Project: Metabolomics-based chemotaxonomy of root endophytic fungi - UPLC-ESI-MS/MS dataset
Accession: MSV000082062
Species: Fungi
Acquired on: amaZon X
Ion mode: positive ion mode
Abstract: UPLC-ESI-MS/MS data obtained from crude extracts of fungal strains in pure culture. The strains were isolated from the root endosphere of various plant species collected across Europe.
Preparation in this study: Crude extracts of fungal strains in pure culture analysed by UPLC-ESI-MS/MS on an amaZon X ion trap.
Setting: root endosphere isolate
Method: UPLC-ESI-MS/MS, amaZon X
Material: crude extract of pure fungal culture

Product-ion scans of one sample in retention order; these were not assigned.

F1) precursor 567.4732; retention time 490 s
513.103 8
531.089 60
532.123 17
533.085 4
549.080 100
550.071 35
551.079 6

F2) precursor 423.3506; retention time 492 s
226.186 8
250.106 10
266.157 10
283.113 11
289.068 9
324.240 14
333.122 9
335.144 12
363.196 9
365.227 11
387.182 14
404.306 35
405.216 100
406.218 18

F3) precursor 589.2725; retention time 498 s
399.246 20
439.150 28
449.099 39
465.004 41
466.076 18
543.156 16
553.240 23
554.192 17
560.195 16
569.231 19
570.181 17
571.090 100
571.966 17
572.239 29

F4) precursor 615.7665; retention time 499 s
288.052 15
310.179 10
338.213 8
397.170 4
425.186 7
443.239 10
466.189 5
571.221 27
572.194 8
587.211 4
596.231 6
597.185 100
598.202 36
599.237 13

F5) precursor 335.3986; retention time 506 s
181.053 3
205.204 5
207.052 100
207.969 9
259.084 4
277.131 12
294.157 3
317.140 80
318.116 10

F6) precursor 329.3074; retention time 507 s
187.160 8
209.039 12
223.095 8
225.113 19
251.167 13
255.104 17
263.091 7
265.154 31
281.123 8
283.194 14
293.203 19
309.140 10
310.300 21
311.154 100

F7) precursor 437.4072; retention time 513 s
243.067 9
255.122 7
269.212 5
272.972 5
303.059 100
304.037 35
361.261 6
367.117 5
375.203 6
395.120 6
419.303 10
420.328 8
421.038 14
421.310 6

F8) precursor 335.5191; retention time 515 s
153.115 10
166.178 5
206.147 6
207.052 82
207.991 6
217.022 10
249.093 5
304.803 10
316.263 28
317.164 100
318.186 14
319.198 12
325.866 7
333.241 6

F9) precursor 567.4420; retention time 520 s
513.089 10
531.059 83
532.040 32
533.076 10
549.057 100
550.071 27

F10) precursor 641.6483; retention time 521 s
288.051 13
289.015 4
306.083 8
336.245 4
480.221 6
492.236 6
493.273 4
597.272 28
598.273 8
623.236 100
624.195 32
625.161 7

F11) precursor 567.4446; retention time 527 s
513.078 4
531.072 81
532.076 28
533.113 4
549.085 100
550.032 29
551.108 5

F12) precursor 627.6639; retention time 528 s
185.032 7
272.061 12
273.064 10
290.064 22
310.239 7
338.182 20
339.188 7
425.329 6
522.222 14
582.232 21
583.225 10
609.272 16
610.203 100
611.205 37
